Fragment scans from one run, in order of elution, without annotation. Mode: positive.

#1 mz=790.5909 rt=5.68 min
790.5999/100.00;168.0350/46.88;168.9464/33.33
587.0306/33.33;149.0613/31.25;184.0580/31.25
229.0635/31.25;663.7184/31.25;729.7009/30.20
787.6051/30.20;300.2872/29.17;279.0792/28.12
704.9544/28.12;178.0354/27.08

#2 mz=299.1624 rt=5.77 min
104.0719/100.00;282.2727/29.42;271.0808/26.88
115.0730/26.05;222.9393/24.37;283.1896/23.54
130.0614/22.69;148.8965/18.48;155.0548/16.81
175.0382/16.81;170.9867/15.97;245.2289/15.97
264.9842/15.12;162.0072/14.28

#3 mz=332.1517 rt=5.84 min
149.0588/100.00;150.0633/12.62;330.3352/11.41
105.0344/5.43;215.1331/3.21;229.0945/3.21
232.0253/3.21;124.0911/2.77;262.9324/2.66
312.2585/2.55;223.0405/2.22;188.0375/2.10
253.0927/2.10;276.0779/2.10

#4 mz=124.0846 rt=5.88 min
124.0864/100.00;106.8594/4.12;111.0462/2.91

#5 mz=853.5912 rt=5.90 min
853.5872/100.00;117.0936/12.00;540.1661/12.00
83.0234/11.08;849.6857/10.77;567.0997/8.92
158.0417/8.62;711.0633/8.62;310.9417/8.31
170.0844/8.00;204.0979/8.00;783.1398/8.00
497.2509/7.69;849.3779/7.69

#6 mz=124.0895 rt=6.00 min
124.0868/100.00;83.0506/3.85;97.0269/2.96

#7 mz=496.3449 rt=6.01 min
184.0723/100.00;496.3418/58.98;239.2385/24.62
331.2828/21.95;313.2681/18.70;185.0752/18.32
314.2771/16.41;337.1072/14.12;124.9997/8.01
332.2831/7.25;473.2585/6.68;107.1479/5.73
98.9882/5.53;322.3355/5.34

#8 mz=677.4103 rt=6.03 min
365.1357/100.00;337.1053/49.73;677.4180/39.31
366.1404/31.79;184.0754/12.39;338.1103/10.95
181.9458/6.46;368.1487/6.46;604.1766/6.46
429.1263/6.10;197.0219/5.57;499.3569/5.57
632.4122/5.57;326.8972/5.39

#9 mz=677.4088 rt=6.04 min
365.1366/100.00;677.4080/50.83;337.1041/37.62
366.1406/25.90;631.3970/9.18;367.1425/8.18
338.1167/5.54;245.1545/5.16;278.8976/4.53
164.0812/4.15;633.4141/4.03;589.0150/3.90
365.0740/3.78;634.5518/3.78

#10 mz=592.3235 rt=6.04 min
301.1541/100.00;299.1388/61.82;303.1728/51.46
180.0993/44.19;343.1637/39.62;300.1417/22.00
302.1587/18.47;466.2352/13.90;273.1606/12.24
464.2273/12.24;344.1679/10.17;337.1040/8.92
301.0359/8.51;213.1065/8.09

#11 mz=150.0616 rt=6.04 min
105.0346/100.00;150.0655/60.47;95.0482/20.93
106.0403/15.51

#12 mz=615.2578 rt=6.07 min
337.1067/100.00;338.1076/29.00;613.2982/17.02
202.0896/5.90;121.0239/5.55;235.1001/5.55
382.1424/5.55;329.9642/4.86;336.6598/4.69
540.0015/4.69;186.0789/4.51;167.9878/4.34
279.0736/4.34;243.9883/4.17

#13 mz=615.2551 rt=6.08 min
337.1046/100.00;338.1055/19.90;613.3003/14.38
325.1060/4.88;377.2255/4.62;202.0869/4.49
262.9276/4.49;504.0060/4.49;613.4097/4.36
274.0891/4.11;339.1112/4.11;395.9641/4.11
532.0085/4.11;458.3374/3.98

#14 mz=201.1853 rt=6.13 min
201.1831/100.00;95.0836/15.89;89.0616/13.57
172.0901/10.27;122.0878/9.60;170.9969/8.94
107.0674/8.61;158.9617/8.61;81.0738/7.62
116.0026/7.29;137.9575/7.29;118.1029/6.95
87.0447/6.62;97.0655/6.62

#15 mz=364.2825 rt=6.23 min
364.2814/100.00;243.0956/17.36;227.1220/6.20
352.2445/6.20;156.0768/5.79;175.1522/5.58
217.9686/5.58;245.0660/5.58;329.1577/4.34
335.2832/3.72;250.9126/3.51;233.0777/3.31

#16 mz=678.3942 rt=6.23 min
337.1035/100.00;365.1352/77.59;338.1081/25.76
366.1394/11.21;337.0369/4.40;538.5300/3.98
530.3124/3.45;217.1273/3.35;336.9650/3.35
529.0267/3.35;337.1848/3.25;364.9668/3.14
394.0392/3.04;241.0174/2.93

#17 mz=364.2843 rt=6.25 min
364.2828/100.00;297.1664/19.82;137.8907/16.38
362.2698/10.78;159.0117/10.35;362.6951/9.05
212.8612/8.62;227.1985/8.62;285.0612/8.19
300.3009/7.76;325.0100/7.76;265.9206/7.33
301.0176/7.33

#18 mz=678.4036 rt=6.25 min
365.1361/100.00;337.1036/56.79;366.1388/23.89
338.1089/17.20;538.5185/7.79;184.0714/7.67
308.3008/7.06;201.0630/4.21;198.9749/3.96
331.2660/3.96;197.0254/3.84;363.0054/3.84
636.5098/3.71;573.4047/3.59

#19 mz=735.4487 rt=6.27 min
735.4503/100.00;184.0722/16.86;689.4451/13.07
732.5512/9.47;732.5095/8.71;731.5161/7.39
421.2394/7.01;454.1360/7.01;348.0123/6.44
623.2772/6.44;631.3066/6.25;118.0814/5.87
100.0870/5.49;431.8668/5.30

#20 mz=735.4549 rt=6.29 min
735.4539/100.00;186.0733/9.74;689.4300/7.90
184.0685/7.72;421.2309/7.72;134.9990/6.25
631.4058/5.88;690.4444/5.70;690.0058/5.33
723.6627/5.33;732.5300/5.33;89.0604/4.96
123.0370/4.96;702.9962/4.78

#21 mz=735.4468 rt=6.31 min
735.4533/100.00;438.3018/28.66;184.0730/17.66
161.8264/14.66;375.2458/12.00;414.7258/11.66
259.0872/11.33;337.1127/11.33;425.2194/11.33
247.2382/11.00;128.9542/10.67;431.1644/10.67
345.2420/10.00;107.0862/9.67

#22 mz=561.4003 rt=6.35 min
561.3995/100.00;365.0733/12.29;478.3608/8.74
489.5412/8.74;175.1223/8.47;377.1393/8.47
558.9883/7.92;265.0800/7.38;140.9056/7.10
199.9679/6.83;396.2304/6.83;242.0177/6.29
398.9175/6.29;515.8713/6.29

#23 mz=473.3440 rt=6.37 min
473.3434/100.00;290.2270/15.52;357.2282/12.21
439.5200/11.22;257.0178/10.89;396.7187/9.90
433.2473/9.57;415.1812/9.24;438.2726/8.91
340.8448/8.58;119.0841/8.25;437.2460/8.25
422.1799/7.92;172.1724/7.59

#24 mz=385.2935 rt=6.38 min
385.2926/100.00;367.3315/11.33;366.1362/8.56
202.1428/8.29;339.2227/8.29;341.8252/8.29
279.1400/8.01;216.9741/7.73;375.2517/7.46
151.1427/7.18;115.0857/6.90;149.1337/6.90
290.1468/6.90;383.1899/6.90

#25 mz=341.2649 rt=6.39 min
163.0755/100.00;341.2669/54.59;339.1158/43.80
105.0367/23.17;339.2538/11.43;183.0068/10.79
167.1144/9.52;283.1200/9.20;246.9631/8.89
256.9806/8.89;135.0021/8.25;164.0757/7.93
179.0021/7.93;294.1017/7.93

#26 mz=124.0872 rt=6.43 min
124.0863/100.00;84.0456/2.39

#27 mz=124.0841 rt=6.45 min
124.0878/100.00;79.0561/2.52;84.0453/2.14

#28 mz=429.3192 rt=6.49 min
429.3172/100.00;427.2509/9.95;120.0872/9.44
355.2093/8.93;268.2749/8.67;363.9696/7.65
426.3655/7.65;216.1447/7.40;285.8545/7.40
88.0258/6.88;356.9861/6.63;120.0591/6.12
248.1009/6.12;351.0428/6.12

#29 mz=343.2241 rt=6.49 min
163.0777/100.00;343.2196/77.49;341.2666/48.46
106.0462/17.29;125.0991/10.49;196.0677/10.49
105.0344/9.57;162.9798/9.26;319.0965/8.95
106.0880/8.64;327.2730/8.64;232.0863/8.03
233.0590/8.03;313.0794/8.03

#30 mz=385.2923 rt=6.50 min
385.2920/100.00;278.8516/8.31;283.0229/8.31
323.1470/8.31;373.2240/8.04;367.3561/7.78
341.1684/7.51;86.0946/7.24;258.8942/6.97
193.0474/6.43;182.9934/6.17;251.9977/5.90
355.2080/5.90;180.0960/5.63

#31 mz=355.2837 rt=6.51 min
355.2808/100.00;242.2715/10.43;217.9181/9.92
300.6857/8.65;294.0157/7.64;137.1006/7.38
272.2394/6.62;85.1003/6.36;331.2991/6.36
278.9444/6.11;226.9457/5.85;217.0284/5.60
160.9860/5.34;239.0045/5.34

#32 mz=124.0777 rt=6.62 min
83.0596/100.00;81.0696/68.95

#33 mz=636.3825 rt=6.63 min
337.1065/100.00;338.1129/44.29;465.2375/14.88
602.0704/12.46;603.3756/12.11;252.0903/11.42
565.1794/11.42;633.4102/10.72;291.1844/10.38
308.9549/10.38;339.0725/10.38;614.0221/10.38
181.0944/9.69;633.3456/9.69

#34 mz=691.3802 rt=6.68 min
337.1026/100.00;552.5320/61.91;553.5355/21.80
689.4500/19.19;338.1017/15.99;377.2609/14.83
643.4330/13.66;204.0888/12.50;691.3753/12.21
196.0728/11.05;186.0830/10.75;537.2340/10.47
628.0592/9.59;326.3018/8.14

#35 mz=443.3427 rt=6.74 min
377.2707/100.00;423.3583/58.35;441.2968/58.35
441.2337/55.01;266.1651/51.67;338.1416/50.00
239.1131/46.66;240.9485/46.66;337.0997/44.99
263.1401/41.68;317.0224/38.34;428.3571/38.34
441.3312/38.34;309.2077/36.67

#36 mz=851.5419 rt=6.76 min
851.5330/100.00;805.5270/10.57;243.0352/10.07
847.5801/10.07;287.0627/9.09;699.8721/8.60
146.0528/8.11;590.8483/7.37;337.1011/7.12
193.0834/6.88;480.1812/6.88;582.3508/6.88
747.5089/6.39;357.1794/6.14

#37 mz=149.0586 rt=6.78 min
149.0586/100.00;105.0337/37.62;105.0172/8.66
91.0537/7.67;106.0336/6.68

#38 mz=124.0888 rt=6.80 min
124.0870/100.00;83.0601/4.54;84.0369/1.71

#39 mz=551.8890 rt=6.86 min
337.1012/100.00;233.1764/61.28;117.0881/56.98
549.3400/54.83;354.0574/34.40;349.2679/33.33
447.3008/32.25;147.1181/30.10;549.0144/30.10
184.0725/29.03;473.9877/27.95;185.1327/25.81
191.0519/25.81;239.1247/24.73

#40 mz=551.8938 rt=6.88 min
186.1252/100.00;549.3339/85.50;175.1325/82.28
291.2162/53.22;249.1120/51.61;117.0899/48.39
227.1217/45.17;339.1215/43.55;151.0730/41.94
281.1862/41.94;244.1719/40.33;300.9500/40.33
178.0544/38.72;212.1435/38.72

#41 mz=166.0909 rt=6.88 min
124.0856/100.00;149.0683/11.61;125.0916/8.54
149.0943/8.54;83.0585/8.19;125.0689/8.19
126.0533/8.19;148.0820/8.19;84.0430/7.51
107.0597/7.17;149.0227/6.83;149.1296/5.46

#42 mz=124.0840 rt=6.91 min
124.0865/100.00;90.9468/1.06;84.0422/0.77

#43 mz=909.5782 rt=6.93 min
909.5859/100.00;863.5778/20.57;905.6142/11.11
374.9675/8.98;810.6813/8.75;848.4525/7.80
288.9478/7.56;158.9662/7.09;449.2678/7.09
485.3760/6.85;805.5598/6.85;342.3434/6.62
460.9305/6.62;519.2310/6.62

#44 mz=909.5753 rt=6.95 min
909.5768/100.00;905.6324/12.17;906.6502/7.46
203.1257/5.50;864.5909/4.97;176.1051/4.84
866.5932/4.84;567.0329/4.58;589.0428/4.45
603.8036/4.19;293.2029/3.93;527.3837/3.93
184.0714/3.67;231.9454/3.53

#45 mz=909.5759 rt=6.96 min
909.5782/100.00;905.6141/16.85;863.5776/14.88
87.0434/14.22;214.9551/8.31;906.6356/8.09
89.0447/7.66;907.6566/7.44;133.1026/7.00
126.0270/6.35;277.1391/5.91;760.2296/5.91
848.7735/5.69;349.1929/5.47

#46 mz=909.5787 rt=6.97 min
909.5828/100.00;905.6196/17.68;906.6379/13.76
863.5909/11.59;465.2384/8.45;864.5699/7.07
718.5625/6.68;598.8873/6.29;308.9595/5.70
309.2864/5.70;474.9347/5.70;805.5538/5.70
177.1136/5.50;863.5541/5.50

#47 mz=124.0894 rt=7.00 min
124.0872/100.00;84.0547/2.57;83.0611/1.71
90.9442/1.65;113.9643/1.43;106.0363/1.14

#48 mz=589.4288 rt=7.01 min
589.4263/100.00;343.1620/29.17;247.1700/10.61
301.1535/10.35;273.1358/9.28;559.0456/8.75
569.3710/8.75;574.2675/8.75;144.1009/8.49
543.3661/8.49;107.0851/8.22;559.3588/7.96
242.9026/7.69;190.9524/7.43

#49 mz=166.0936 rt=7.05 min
166.0969/100.00;124.0860/86.91;83.0616/7.39
125.0637/6.54;124.0654/5.91;84.9587/5.70
150.0685/5.48;142.0717/4.64;149.0833/4.64
148.0853/4.43;149.0606/4.43;81.0441/4.22

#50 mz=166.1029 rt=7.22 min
124.0864/100.00;125.0761/18.35;148.0856/10.27
84.0435/7.15;107.0610/5.32;102.9697/3.85
120.9787/3.49

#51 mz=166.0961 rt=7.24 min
166.0975/100.00;124.0870/68.02;107.0637/11.77
104.9569/9.17;150.0622/7.29;120.0791/5.88
84.9596/4.94;99.0523/4.71;125.0704/4.71
133.9711/4.47

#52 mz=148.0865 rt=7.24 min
148.0889/100.00;123.9638/63.62;130.0859/41.41
142.0264/25.24;105.0319/24.24;133.9600/24.24
130.0231/18.18

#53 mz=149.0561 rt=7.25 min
149.0593/100.00;105.0327/11.31;82.9462/3.21
107.0483/3.21;124.9652/2.38;133.0789/2.26

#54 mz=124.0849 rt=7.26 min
124.0868/100.00;91.0358/2.11;83.0598/1.54
84.0434/1.47;107.0443/1.26

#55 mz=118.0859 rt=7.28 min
118.0867/100.00;94.9462/3.31

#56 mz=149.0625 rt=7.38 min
149.0607/100.00;105.0349/49.15;91.0527/7.86
130.0495/6.14;130.0864/6.14;77.0410/5.90

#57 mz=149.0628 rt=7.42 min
105.0347/100.00

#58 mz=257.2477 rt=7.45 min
257.2505/100.00;103.0721/12.99;83.0871/8.23
79.0229/6.93;118.0949/6.93;100.0874/6.71
198.1157/6.49;153.1288/5.84;163.1502/5.63
213.2199/5.41;83.0465/4.98;86.1049/4.98
93.0683/4.98;212.1203/4.98

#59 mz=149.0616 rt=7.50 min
149.0605/100.00;105.0369/25.63;122.0647/7.03
131.0614/5.67;114.9686/4.31

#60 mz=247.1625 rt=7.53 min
124.0878/100.00;247.1637/31.49;125.0940/14.44
148.0896/11.81;165.1071/9.45;204.1152/7.09
206.1404/7.09;162.9054/6.30;145.0810/6.04
245.2494/4.99;190.0980/4.72

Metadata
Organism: Homo sapiens
Acquired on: impact
Preparation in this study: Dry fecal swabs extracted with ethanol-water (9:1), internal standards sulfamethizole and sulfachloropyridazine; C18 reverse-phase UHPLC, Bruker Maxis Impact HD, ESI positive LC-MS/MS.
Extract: ethanol-water (9:1)
Material: feces
Clinical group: healthy
Time: day 12
Method: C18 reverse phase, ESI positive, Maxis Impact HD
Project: Malawi Legume Study
